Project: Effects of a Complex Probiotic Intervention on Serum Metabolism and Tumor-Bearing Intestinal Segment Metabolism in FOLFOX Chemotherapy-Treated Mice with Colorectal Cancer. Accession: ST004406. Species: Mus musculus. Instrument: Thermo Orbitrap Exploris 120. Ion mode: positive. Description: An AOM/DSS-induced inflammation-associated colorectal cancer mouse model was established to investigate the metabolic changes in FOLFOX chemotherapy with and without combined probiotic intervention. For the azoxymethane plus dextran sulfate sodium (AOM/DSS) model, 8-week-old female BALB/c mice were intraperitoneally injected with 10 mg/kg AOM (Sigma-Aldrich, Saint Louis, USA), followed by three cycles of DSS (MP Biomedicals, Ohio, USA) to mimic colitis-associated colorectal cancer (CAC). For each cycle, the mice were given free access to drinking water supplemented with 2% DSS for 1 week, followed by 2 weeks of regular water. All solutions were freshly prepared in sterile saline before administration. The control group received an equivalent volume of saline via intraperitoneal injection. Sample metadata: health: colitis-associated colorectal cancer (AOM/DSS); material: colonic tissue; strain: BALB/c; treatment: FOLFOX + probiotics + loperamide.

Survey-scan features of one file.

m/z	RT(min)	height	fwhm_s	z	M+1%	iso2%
83.060	0.11	2.0e6	9	-	-	-
114.066	0.11	1.2e6	6	-	-	-
123.941	0.11	1.1e6	9	-	-	-
139.915	0.11	1.1e6	9	-	-	-
353.032	0.24	1.8e6	2	-	-	-
586.435	0.25	1.0e6	3	-	-	-
447.383	0.26	2.5e6	3	-	-	-
698.498	0.26	2.4e6	3	-	-	-
701.409	0.26	1.9e6	4	-	-	-
670.467	0.26	1.5e6	3	-	-	-
369.350	0.26	1.4e6	2	-	-	-
776.520	0.27	1.0e6	4	-	-	-
336.310	0.27	1.0e6	3	-	-	-
341.316	0.28	2.8e6	3	-	-	-
452.393	0.28	2.4e6	2	-	-	-
482.404	0.28	2.4e6	4	-	-	-
380.336	0.28	1.9e6	3	-	-	-
86.096	0.29	2.7e6	5	-	-	-
324.237	0.29	2.7e6	2	-	-	-
518.368	0.31	2.0e6	7	-	-	-
312.238	0.31	1.7e6	8	-	-	-
822.537	0.31	1.6e6	4	-	-	-
844.522	0.31	9.6e5	3	1	34	-
614.483	0.31	5.2e5	3	-	-	-
776.556	0.32	2.9e6	3	-	-	-
740.521	0.32	2.8e6	2	1	56	-
81.619	0.32	2.6e6	2	-	-	-
81.395	0.32	2.6e6	2	-	-	-
790.621	0.32	2.5e6	2	-	-	-
726.537	0.32	2.1e6	2	-	-	-
772.523	0.32	1.8e6	3	-	-	-
793.552	0.32	1.7e6	2	-	-	-
742.535	0.32	1.4e6	5	1	54	-
716.521	0.32	1.1e6	3	-	-	-
740.559	0.32	7.4e5	5	-	-	-
718.536	0.33	1.9e6	3	-	-	-
770.508	0.33	1.1e6	3	-	-	-
273.167	0.34	2.1e6	3	-	-	-
132.102	0.34	2.0e6	8	-	-	-
221.091	0.34	1.7e6	3	-	-	-
165.051	0.34	1.4e6	3	-	-	-
275.125	0.34	1.1e6	5	-	-	-
181.028	0.34	1.0e6	3	-	-	-
164.074	0.34	6.5e5	6	-	-	-
140.118	0.34	6.1e5	3	-	-	-
289.141	0.34	5.2e5	3	-	-	-
360.362	0.35	1.3e6	3	-	-	-
215.125	0.35	8.4e5	4	-	-	-
317.193	0.35	7.2e5	5	-	-	-
617.343	0.35	5.4e5	4	-	-	-
186.148	0.35	5.1e5	3	-	-	-
331.208	0.35	4.7e5	5	-	-	-
251.138	0.35	3.9e5	3	-	-	-
312.252	0.35	3.0e5	4	-	-	-
861.546	0.35	2.9e5	4	-	-	-
333.167	0.35	2.8e5	3	-	-	-
819.514	0.35	2.6e5	4	-	-	-
233.092	0.35	2.5e5	4	-	-	-
237.123	0.36	2.9e6	5	1	13	-
603.327	0.36	7.3e5	4	1	36	-
517.367	0.36	6.5e5	4	-	-	-
543.382	0.36	6.1e5	3	-	-	-
815.562	0.36	4.6e5	5	-	-	-
842.587	0.36	3.9e5	3	-	-	-
126.102	0.36	3.6e5	8	-	-	-
385.275	0.36	3.6e5	3	-	-	-
888.573	0.36	3.6e5	3	-	-	-
843.515	0.36	3.6e5	4	-	-	-
99.055	0.36	3.5e5	6	-	-	-
862.556	0.36	3.1e5	3	-	-	-
790.559	0.37	2.8e6	5	1	41	-
196.096	0.37	2.5e6	4	-	-	-
221.095	0.37	1.6e6	5	-	-	-
161.071	0.37	1.5e6	5	-	-	-
172.133	0.37	1.4e6	5	-	-	-
193.143	0.37	1.3e6	5	-	-	-
302.207	0.37	8.7e5	5	-	-	-
72.081	0.37	7.9e5	7	-	-	-
349.274	0.37	6.1e5	3	-	-	-
190.050	0.37	4.0e5	6	-	-	-
429.372	0.37	3.9e5	12	-	-	-
811.489	0.37	3.6e5	5	-	-	-
235.090	0.37	3.5e5	3	-	-	-
277.154	0.37	3.1e5	3	-	-	-
246.069	0.38	2.7e6	5	1	11	-
247.165	0.38	2.4e6	4	-	-	-
247.053	0.38	2.2e6	5	1	14	-
169.076	0.38	1.7e6	4	-	-	-
179.127	0.38	1.7e6	5	-	-	-
261.110	0.38	1.4e6	5	-	-	-
172.063	0.38	1.4e6	7	-	-	-
114.066	0.38	1.3e6	7	-	-	-
298.222	0.38	1.3e6	7	-	-	-
201.109	0.38	1.0e6	5	-	-	-
114.091	0.38	1.0e6	4	-	-	-
316.223	0.38	9.3e5	5	-	-	-
303.177	0.38	8.9e5	5	-	-	-
270.191	0.38	7.6e5	5	-	-	-
255.065	0.38	7.4e5	3	-	-	-
235.111	0.38	5.6e5	3	-	-	-
